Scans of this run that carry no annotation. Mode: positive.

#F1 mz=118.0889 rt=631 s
# m/z,intensité
96.013,7.2
97.970,8.2
102.055,8.0
105.093,2.3
110.021,9.8
111.995,5.7
113.964,7.5
113.975,5.7
118.086,100.0

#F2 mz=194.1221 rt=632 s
# m/z,intensité
89.040,11.1
90.042,6.9
90.907,4.4
95.048,5.7
95.061,7.7
101.953,3.3
105.071,15.9
106.968,5.2
107.051,44.3
115.919,5.6
121.022,6.1
125.003,4.8
130.093,6.3
133.066,17.1
134.974,2.5
135.044,100.0
135.072,7.7
135.099,2.5
136.952,5.2
137.829,2.3
138.068,10.0
140.951,5.7
146.979,4.4
157.023,5.7
161.955,3.8
169.048,5.4
171.943,3.4
178.085,4.4
178.097,5.4
178.964,5.4
186.933,4.8

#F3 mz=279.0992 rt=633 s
# m/z,intensité
95.006,7.5
100.965,15.8
116.956,7.5
128.062,17.1
132.988,13.5
135.940,11.7
136.951,20.8
148.994,41.8
149.024,39.0
150.979,8.0
151.006,22.1
153.954,13.2
153.977,8.8
154.072,11.4
154.962,11.2
167.034,27.5
168.039,8.8
174.056,8.6
176.985,100.0
177.033,9.9
177.985,30.6
178.976,13.8
181.985,7.8
183.037,17.4
194.995,20.0
195.999,8.6
204.002,7.8
212.960,7.5
214.939,15.3
219.058,64.4
225.902,7.8
231.940,7.8
236.038,13.0
238.050,18.7
271.922,8.6
277.155,11.9

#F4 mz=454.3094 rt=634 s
# m/z,intensité
91.053,5.7
131.904,5.7
145.099,4.9
192.020,6.5
195.915,6.2
199.134,100.0
200.137,30.2
221.133,5.7
223.997,4.7
225.107,4.9
238.207,4.7
247.176,5.4
256.975,4.9
269.960,6.5
283.282,7.0
310.887,5.2
313.115,4.7
331.226,6.0
333.861,4.9
340.902,6.4
348.936,5.5
351.170,4.9
355.020,6.5
375.234,12.7
379.011,4.7
381.038,4.9
385.073,5.9
387.848,5.9
394.013,5.4
395.894,6.2
397.855,4.9
416.142,4.7
419.265,12.2
426.967,4.7
436.963,4.9
454.308,8.4

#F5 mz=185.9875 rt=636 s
# m/z,intensité
74.936,17.4
92.902,30.3
100.130,11.0
100.950,30.3
104.952,33.0
107.085,11.0
113.962,26.6
114.956,31.2
115.963,21.1
116.971,99.1
116.983,68.8
117.980,22.0
118.963,20.2
125.097,16.5
128.948,7.3
131.973,30.3
132.968,26.6
133.145,20.2
133.975,21.1
134.961,100.0
135.051,34.9
142.083,26.6
147.984,11.9
148.958,25.7
149.912,6.4
155.978,22.9
159.964,26.6
160.977,22.9
161.039,14.7
164.044,28.4
169.020,22.9

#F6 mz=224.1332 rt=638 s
# m/z,intensité
77.049,6.3
79.053,10.5
84.058,5.7
89.905,4.8
91.057,46.1
92.061,6.1
92.077,5.1
93.021,4.4
93.070,40.0
93.080,11.1
95.049,5.7
97.007,6.5
109.029,4.8
110.108,5.1
119.051,5.1
121.064,51.5
121.093,5.1
124.014,6.5
139.922,3.4
149.025,5.9
150.981,5.3
157.000,6.1
159.995,5.9
161.132,4.6
163.052,4.9
163.964,4.4
165.056,100.0
165.068,18.4
165.186,2.6
166.058,17.4
175.782,2.8
176.963,4.6
178.109,5.9
206.982,3.8
207.086,8.1

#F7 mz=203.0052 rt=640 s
# m/z,intensité
84.081,25.2
84.960,100.0
90.948,18.9
97.010,28.8
110.096,25.2
113.966,18.9
114.955,27.0
118.988,26.1
120.983,23.4
121.935,6.3
124.074,24.3
128.087,9.9
129.999,34.2
131.985,30.6
132.995,54.9
133.982,25.2
134.164,16.2
148.960,48.7
149.984,25.2
151.979,32.4
152.111,9.9
153.017,22.5
155.974,22.5
159.968,25.2
170.989,18.0
172.003,19.8
176.987,28.8
182.963,25.2
184.031,20.7
187.034,35.1
189.003,21.6
190.031,22.5
191.010,23.4
194.021,9.0
201.011,24.3

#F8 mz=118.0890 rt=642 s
# m/z,intensité
72.004,3.6
98.984,10.4
113.962,9.1
113.974,10.7
118.086,100.0

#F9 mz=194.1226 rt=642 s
# m/z,intensité
79.054,15.9
83.047,6.0
89.070,6.2
90.040,7.4
91.053,6.7
92.906,7.1
95.049,7.8
97.066,6.4
102.045,6.7
104.062,5.7
105.069,14.0
107.050,19.1
108.049,8.0
110.080,7.6
110.912,5.1
120.928,6.0
125.003,8.5
129.068,6.0
133.066,25.0
133.076,14.5
133.103,4.8
134.069,6.7
135.046,100.0
135.069,9.9
135.081,5.1
135.125,9.0
136.052,5.7
138.067,11.3
149.961,7.6
165.979,4.8
170.975,10.1
192.052,4.8
192.105,6.4
192.140,10.8
192.175,6.4
194.119,40.2

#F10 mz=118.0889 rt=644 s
# m/z,intensité
77.906,1.9
90.950,5.8
100.096,6.0
105.955,1.9
118.086,100.0

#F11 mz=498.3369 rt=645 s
# m/z,intensité
109.104,6.2
109.106,3.9
133.087,10.4
140.078,2.2
142.085,2.2
199.134,100.0
199.162,3.6
199.173,2.8
200.133,13.1
201.133,2.6
201.991,2.6
205.986,3.0
211.931,2.4
226.902,2.6
233.980,2.2
243.154,6.9
313.077,2.6
321.893,2.2
328.207,2.2
331.210,9.2
335.954,2.2
363.404,2.3
365.868,3.0
373.133,2.4
375.900,2.2
384.941,2.2
405.966,2.6
463.282,5.8
463.304,3.0
464.282,3.9
465.185,2.4
466.099,2.3
471.033,2.5
481.301,2.7
488.272,3.0
498.330,6.2

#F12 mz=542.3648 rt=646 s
# m/z,intensité
109.102,11.0
118.082,7.0
140.060,3.8
177.129,5.7
181.164,3.8
199.134,100.0
200.136,16.6
224.120,4.0
229.907,3.5
243.163,3.7
252.008,3.5
255.923,3.5
266.177,3.9
281.024,4.2
287.840,3.5
303.834,4.2
314.862,3.5
315.088,3.8
327.200,4.9
355.917,3.9
358.848,3.8
359.017,3.9
372.096,4.2
372.844,3.9
375.215,5.1
375.236,4.2
411.151,5.0
419.260,7.2
428.740,3.8
446.158,5.7
469.961,3.7
482.087,5.9
507.318,9.5
510.078,4.5
525.232,4.2
542.358,28.1

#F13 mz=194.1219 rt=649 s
# m/z,intensité
79.058,11.2
89.038,30.3
89.075,3.5
91.070,6.1
94.080,9.6
103.054,9.6
104.060,9.9
105.045,9.9
105.068,7.3
107.049,55.6
107.069,9.6
108.056,5.7
125.951,3.8
133.055,9.9
133.066,18.2
135.022,11.2
135.044,100.0
135.085,4.2
135.157,4.2
135.840,4.5
136.046,28.1
138.043,8.3
142.063,3.5
146.979,8.6
163.140,9.6
169.951,6.4
175.900,3.8
178.964,8.9
188.992,11.8
191.963,6.1
192.099,9.6
192.145,9.9

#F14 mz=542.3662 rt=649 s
# m/z,intensité
99.044,4.6
109.103,4.5
160.086,3.2
184.071,5.9
191.007,2.5
199.132,100.0
199.174,5.3
200.135,10.3
218.039,2.5
222.040,3.1
226.894,4.7
243.973,2.8
264.895,2.5
265.167,2.7
287.189,6.7
298.053,3.0
310.858,4.2
313.204,4.8
316.254,2.6
330.852,3.6
331.213,4.7
335.884,2.5
369.055,2.6
394.907,2.6
398.799,2.7
407.958,2.6
419.260,5.1
437.197,2.8
443.785,2.6
461.822,3.1
480.835,3.1
507.301,6.5
507.324,4.7
508.316,4.3
509.245,2.6
525.327,4.7

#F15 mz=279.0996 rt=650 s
# m/z,intensité
103.052,9.0
107.072,10.1
123.938,8.7
128.060,9.6
132.988,15.1
147.030,18.0
149.008,18.6
149.024,100.0
149.033,38.8
149.046,33.9
149.984,9.3
153.958,25.2
167.975,8.7
171.035,9.0
171.045,9.3
176.980,55.1
177.960,9.9
177.978,13.6
179.003,31.6
184.038,9.0
191.012,10.4
194.995,31.9
205.017,14.8
207.977,9.6
211.028,9.6
216.124,9.9
219.037,9.0
219.060,63.2
219.087,10.1
223.024,9.6
223.065,9.6
231.950,9.6
236.040,21.7
238.046,12.8
238.082,13.0
261.191,9.9

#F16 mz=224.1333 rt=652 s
# m/z,intensité
77.041,4.7
77.053,5.4
79.055,5.4
91.054,35.0
92.058,22.3
93.070,36.4
94.071,3.6
97.041,4.2
108.924,3.6
111.054,4.7
113.962,3.6
115.061,4.9
117.088,4.7
120.057,5.8
121.065,26.3
122.077,6.3
134.040,4.0
149.040,4.9
149.066,4.5
163.034,5.1
163.966,4.2
165.056,100.0
165.083,8.7
166.059,12.1
167.054,5.4
171.979,5.3
177.171,5.6
178.122,5.3
178.962,4.0
180.177,6.2
182.068,7.1
187.965,10.3
198.970,4.0
205.174,5.1
208.094,4.7
212.960,6.5

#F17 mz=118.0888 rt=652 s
# m/z,intensité
74.940,1.1
98.520,4.3
106.444,1.8
110.988,4.8
118.086,100.0

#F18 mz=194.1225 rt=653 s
# m/z,intensité
79.056,5.1
81.060,5.4
83.930,5.4
88.078,5.4
89.036,6.3
105.069,44.8
106.072,3.6
107.050,36.7
107.065,13.6
115.099,4.9
125.002,5.6
133.064,37.4
133.073,14.1
133.092,6.3
133.103,7.2
134.010,7.2
134.065,6.3
134.972,4.3
135.019,6.3
135.045,100.0
135.058,23.7
136.047,13.9
137.094,5.1
140.168,5.4
147.975,6.3
148.971,8.1
149.984,6.0
151.977,6.5
164.979,5.1
166.985,5.4
168.051,6.7
171.115,4.9
176.074,11.9
188.942,6.5
192.139,12.8
194.119,27.7

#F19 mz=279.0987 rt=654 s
# m/z,intensité
81.041,14.5
105.034,8.2
121.034,15.6
132.997,9.4
133.092,8.2
136.963,9.7
149.021,45.9
150.028,25.2
153.955,24.0
162.968,8.2
163.007,7.9
165.130,8.2
167.034,18.6
167.989,8.9
173.055,20.7
176.985,100.0
177.993,10.2
179.002,19.4
179.032,8.4
183.034,20.2
194.997,20.4
195.022,9.4
196.003,25.8
198.124,7.9
201.045,22.4
202.999,13.0
203.074,9.9
205.016,8.4
218.007,14.3
218.971,7.9
219.056,47.9
219.087,16.8
222.010,7.9
223.960,10.5
236.031,12.0
254.914,9.9

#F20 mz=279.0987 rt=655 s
# m/z,intensité
110.909,11.5
111.979,11.9
113.018,13.3
121.045,11.9
135.945,16.3
136.956,27.4
149.022,100.0
153.121,12.6
153.958,21.1
154.078,11.5
157.022,12.2
158.967,12.2
167.039,15.6
171.034,34.8
173.053,32.2
176.985,88.9
177.983,17.4
177.988,23.7
177.991,14.4
178.999,34.1
181.045,12.2
183.028,11.9
194.995,18.5
195.999,29.3
201.043,31.8
203.999,20.7
204.986,17.4
219.032,17.0
219.049,16.3
219.063,61.5
220.887,14.4
236.036,11.5
237.038,20.4
237.905,13.7
242.875,12.2
277.206,21.1

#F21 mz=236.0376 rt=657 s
# m/z,intensité
90.947,13.1
92.968,12.6
120.118,8.0
123.036,12.6
123.963,16.6
125.001,55.8
129.066,15.1
133.074,17.1
133.991,15.1
139.018,11.6
146.039,11.6
149.986,12.6
153.967,13.6
154.932,15.1
154.976,16.6
161.062,21.1
162.970,14.1
163.007,15.6
165.034,12.1
175.023,43.2
176.984,100.0
177.057,35.2
178.058,11.6
179.003,14.1
181.078,14.6
191.012,10.6
193.031,15.6
209.982,14.1
217.009,12.1
220.028,12.6
224.937,15.6
231.950,15.6
234.004,10.1
234.219,10.1
234.236,10.1
236.041,8.5

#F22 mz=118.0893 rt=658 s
# m/z,intensité
89.039,6.0
105.038,6.8
113.966,5.8
118.087,100.0

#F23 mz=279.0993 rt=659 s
# m/z,intensité
90.947,5.5
91.054,4.4
107.948,4.0
111.067,3.6
114.985,6.5
134.985,4.4
136.954,4.4
147.928,3.4
149.023,44.7
150.023,3.6
153.959,5.2
154.083,10.1
163.970,6.7
166.993,3.7
167.036,5.7
171.035,3.5
176.985,17.6
177.985,7.4
179.011,6.1
185.136,3.3
194.996,8.7
195.012,3.7
196.023,5.8
197.007,3.4
200.001,3.5
205.013,11.2
215.969,3.5
216.980,3.4
219.056,13.6
225.893,3.5
238.056,3.5
247.027,4.5
249.040,3.4
256.879,3.5
267.015,3.4
279.096,100.0

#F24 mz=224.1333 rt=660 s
# m/z,intensité
77.040,5.8
91.024,4.1
91.055,47.4
91.129,5.3
93.070,66.0
97.010,4.6
118.041,5.3
118.941,4.0
119.061,4.1
119.086,4.8
120.057,4.8
120.074,5.3
120.091,6.4
121.064,33.5
122.068,11.3
124.081,5.7
130.992,4.0
131.973,4.3
132.961,11.7
135.038,4.6
139.078,5.7
148.965,4.8
160.948,5.5
161.969,4.1
163.041,11.0
163.097,9.6
165.053,100.0
165.081,10.5
166.065,14.3
179.083,5.3
182.984,5.2
188.160,5.8
202.960,4.5
206.113,5.2
217.881,5.0
222.033,5.7

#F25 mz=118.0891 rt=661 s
# m/z,intensité
87.906,8.0
90.896,1.9
98.029,5.8
102.057,8.0
110.075,3.3
115.960,6.6
118.087,100.0

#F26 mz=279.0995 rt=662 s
# m/z,intensité
90.960,4.6
95.004,4.7
98.038,4.2
121.026,7.4
123.114,6.0
129.101,5.0
132.993,6.0
136.956,15.0
149.024,45.9
153.064,6.0
153.953,19.3
167.033,5.9
173.051,7.0
174.051,4.3
175.022,4.3
176.984,36.6
177.982,6.9
179.001,9.8
194.013,4.5
194.995,11.1
201.052,13.6
202.030,4.1
203.001,11.3
205.019,13.1
213.967,4.5
216.987,4.1
218.050,4.2
219.056,34.1
219.072,11.7
220.061,7.5
226.894,5.2
236.994,4.1
238.042,4.2
255.921,9.4
255.967,4.3
279.096,100.0

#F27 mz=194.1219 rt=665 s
# m/z,intensité
89.042,12.5
89.065,5.8
90.056,6.0
91.056,7.6
92.899,3.8
105.071,29.5
106.065,3.1
107.048,44.2
108.052,7.1
109.976,2.9
110.050,7.4
116.951,6.7
124.969,6.0
128.926,5.4
133.066,24.8
133.081,5.8
134.067,6.5
135.031,13.0
135.044,100.0
136.047,3.3
138.067,4.2
148.997,5.6
153.044,9.1
164.982,13.0
174.035,5.8
174.132,6.2
176.070,5.1
180.088,4.7
185.029,5.4
192.147,6.7

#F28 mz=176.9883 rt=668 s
# m/z,intensité
87.997,10.6
91.053,61.7
91.061,19.9
92.060,17.7
96.951,17.0
97.010,17.0
102.945,26.2
125.017,25.5
128.061,18.4
131.973,17.7
136.870,13.5
137.039,100.0
137.131,9.2
138.951,18.4
143.015,19.2
149.841,10.6
149.986,19.2
150.962,23.4
151.932,17.0
153.935,10.6
153.979,18.4
154.993,19.2
161.066,22.0
162.008,19.9
164.983,15.6
167.022,9.2

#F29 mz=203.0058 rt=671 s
# m/z,intensité
72.939,17.8
84.960,100.0
84.974,16.4
95.083,24.7
98.065,25.3
108.957,19.2
109.066,19.9
112.951,18.5
116.969,20.5
116.984,16.4
118.041,22.6
119.975,19.2
120.985,28.1
126.919,15.8
127.060,22.6
131.978,45.2
134.985,20.5
135.968,32.2
136.953,39.7
137.997,26.0
147.982,16.4
148.988,17.8
149.983,31.5
150.981,20.5
154.995,21.2
155.974,15.1
156.081,21.2
160.079,25.3
162.970,15.8
165.034,19.9
176.017,19.2
176.985,15.8
177.958,15.8
178.040,22.6
187.137,20.5
194.997,23.3

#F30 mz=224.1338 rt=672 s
# m/z,intensité
77.039,5.0
77.047,5.2
91.054,49.4
92.062,11.9
92.072,9.4
93.069,59.0
94.056,3.7
102.049,5.5
104.055,3.9
111.984,10.7
116.989,4.8
118.049,3.7
119.048,7.8
119.060,15.5
121.015,4.6
121.065,46.2
121.091,4.8
122.068,6.4
135.045,6.2
140.076,5.2
149.136,5.7
154.993,4.8
156.974,4.6
159.970,5.5
163.890,4.8
165.053,100.0
165.074,8.7
166.058,4.8
166.070,6.2
176.029,5.9
178.124,5.7
184.990,5.0
186.936,5.7
192.082,4.4
207.134,4.3
208.067,5.7

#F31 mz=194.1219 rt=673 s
# m/z,intensité
74.937,6.8
91.055,6.5
92.905,5.8
95.049,8.3
97.007,16.1
97.989,6.5
98.983,7.8
105.071,29.7
106.072,6.5
107.050,30.7
107.121,5.3
118.044,13.1
123.985,6.3
133.063,27.0
133.084,14.1
134.067,7.1
134.081,9.3
135.043,100.0
135.053,50.1
135.076,7.3
135.943,5.5
138.033,8.1
138.066,11.3
146.960,5.5
151.005,7.1
152.981,5.5
153.990,7.1
174.093,6.8
178.111,6.8
180.064,5.3
181.105,6.3
188.931,6.8
189.043,6.5
190.137,5.5
192.139,7.1
192.160,5.8

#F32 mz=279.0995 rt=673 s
# m/z,intensité
95.045,7.7
118.942,27.4
121.026,20.7
130.979,14.3
132.993,8.1
148.992,7.7
149.024,100.0
153.070,12.3
153.952,12.1
153.990,8.6
154.081,8.1
163.903,9.1
165.991,7.7
174.957,7.9
176.983,60.2
177.007,8.9
177.993,8.1
180.043,7.9
180.979,8.4
195.012,8.1
195.988,8.9
196.000,13.6
196.041,9.9
201.005,11.8
201.047,25.4
203.001,38.3
205.015,18.8
215.022,8.4
217.093,8.1
219.035,16.5
219.057,30.9
219.071,11.1
220.083,14.8
223.026,16.0
225.882,8.1
271.910,7.7

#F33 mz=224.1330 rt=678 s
# m/z,intensité
77.040,11.2
79.048,8.2
79.059,23.1
82.899,5.6
91.053,26.8
91.062,9.8
93.071,55.5
94.071,7.5
94.086,5.8
95.051,6.3
117.001,6.1
118.039,6.3
118.969,7.9
119.046,5.6
119.068,6.8
120.055,7.0
121.062,66.0
132.968,7.0
133.064,7.2
139.029,6.5
145.065,9.8
149.033,6.8
154.043,7.7
162.021,7.7
165.055,100.0
165.079,10.0
166.056,6.5
166.084,6.1
176.070,6.3
177.136,5.6
177.959,10.7
180.027,5.8
184.969,8.6
199.026,7.9
200.979,6.8
222.108,7.0

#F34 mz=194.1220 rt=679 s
# m/z,intensité
77.039,4.4
79.054,5.2
87.042,8.6
89.039,6.5
95.054,8.6
97.871,2.3
105.070,16.8
106.072,6.7
107.048,41.7
108.050,8.3
110.071,10.4
133.064,24.1
133.078,8.6
134.067,8.3
135.044,100.0
136.051,5.2
137.054,9.3
138.074,7.3
142.992,7.3
166.987,8.6
168.983,6.5
188.925,7.3
192.135,5.7

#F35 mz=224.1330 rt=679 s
# m/z,intensité
78.047,13.3
79.058,6.4
81.035,12.1
90.947,6.0
91.056,64.3
93.070,73.3
94.041,8.1
94.071,15.7
102.046,6.2
103.052,6.2
104.049,6.9
105.048,6.9
105.971,7.4
107.048,6.0
117.027,6.2
118.046,6.9
119.046,6.7
119.056,17.9
121.065,52.9
123.073,8.3
136.045,7.1
139.991,6.7
149.025,9.8
149.036,6.2
149.081,8.6
163.036,7.6
163.075,6.7
165.054,100.0
166.058,8.3
167.030,7.4
176.979,6.4
181.129,7.9
190.023,6.4
200.979,7.1
205.046,6.4
224.129,94.3

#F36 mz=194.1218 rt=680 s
# m/z,intensité
81.942,3.2
84.938,8.5
90.045,5.6
92.900,8.2
94.942,7.6
102.945,7.0
103.058,5.6
105.066,33.7
105.069,24.9
106.073,7.3
107.050,85.4
107.078,7.9
108.056,6.2
111.854,3.2
125.003,10.0
130.923,5.3
133.066,7.0
134.070,9.4
135.044,100.0
135.070,7.0
137.088,3.2
138.069,13.8
138.115,3.5
155.911,3.5
162.976,9.4
184.980,5.6
192.136,17.0

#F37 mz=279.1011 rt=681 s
# m/z,intensité
88.969,10.0
121.043,14.2
132.998,11.5
148.989,9.7
149.023,38.9
149.031,16.8
150.025,13.3
151.112,9.4
153.955,16.2
154.085,10.3
159.083,9.7
162.967,15.9
165.119,9.7
167.977,9.1
171.038,15.0
173.054,9.7
176.984,42.2
177.979,32.4
177.992,13.0
179.001,18.3
182.901,9.1
191.065,10.0
191.075,9.1
195.992,14.2
196.007,10.0
199.028,10.0
201.049,16.2
205.027,9.4
212.206,10.3
219.058,100.0
220.058,21.8
220.946,10.3
221.008,9.4
254.876,12.7
255.889,10.0
256.921,9.1

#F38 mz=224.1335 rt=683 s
# m/z,intensité
77.040,3.9
77.078,3.3
83.930,5.7
89.044,4.8
91.054,52.7
92.062,8.7
93.069,38.0
100.078,3.8
102.959,6.8
103.068,3.5
105.062,4.6
119.051,12.2
119.068,3.8
120.050,4.9
120.061,3.8
121.065,26.9
121.089,4.4
121.121,3.5
122.951,3.6
125.007,5.1
134.969,3.9
137.953,3.6
149.023,5.7
149.137,5.5
150.017,5.1
151.976,4.2
163.038,4.5
165.056,100.0
167.032,4.1
167.054,4.2
168.943,4.4
173.073,4.4
178.995,3.6
196.012,4.8
217.998,3.5
222.113,4.2

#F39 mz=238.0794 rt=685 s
# m/z,intensité
89.060,41.9
92.048,50.0
96.046,39.2
96.936,37.8
106.991,33.8
108.913,40.6
110.059,33.8
121.064,48.7
125.077,39.2
131.994,39.2
132.965,44.6
135.947,35.1
136.954,47.3
137.042,36.5
153.979,36.5
157.002,39.2
160.971,35.1
162.144,36.5
165.983,37.8
174.031,47.3
176.984,100.0
176.996,71.6
178.944,44.6
182.982,52.7
183.959,45.9
184.952,37.8
187.967,39.2
194.929,48.7
194.990,67.6
200.900,44.6
202.065,40.6
208.060,44.6
216.000,36.5
219.089,43.2
229.065,36.5
230.962,39.2

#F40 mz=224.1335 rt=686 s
# m/z,intensité
79.058,8.7
89.033,9.3
91.055,75.2
91.070,28.3
92.061,14.5
93.071,83.3
94.071,8.0
95.054,12.5
99.004,9.3
102.965,9.0
106.046,10.0
110.059,9.0
115.950,9.6
119.049,46.3
120.060,14.5
121.066,43.1
121.074,12.2
122.072,9.0
131.977,19.0
133.969,10.9
140.103,10.6
149.022,19.0
150.027,18.7
152.064,8.7
161.134,10.0
164.098,12.2
165.055,100.0
166.058,9.0
171.985,9.3
176.068,10.6
178.952,9.3
181.991,10.9
182.965,9.0
189.989,10.3
196.014,10.3
208.147,8.7
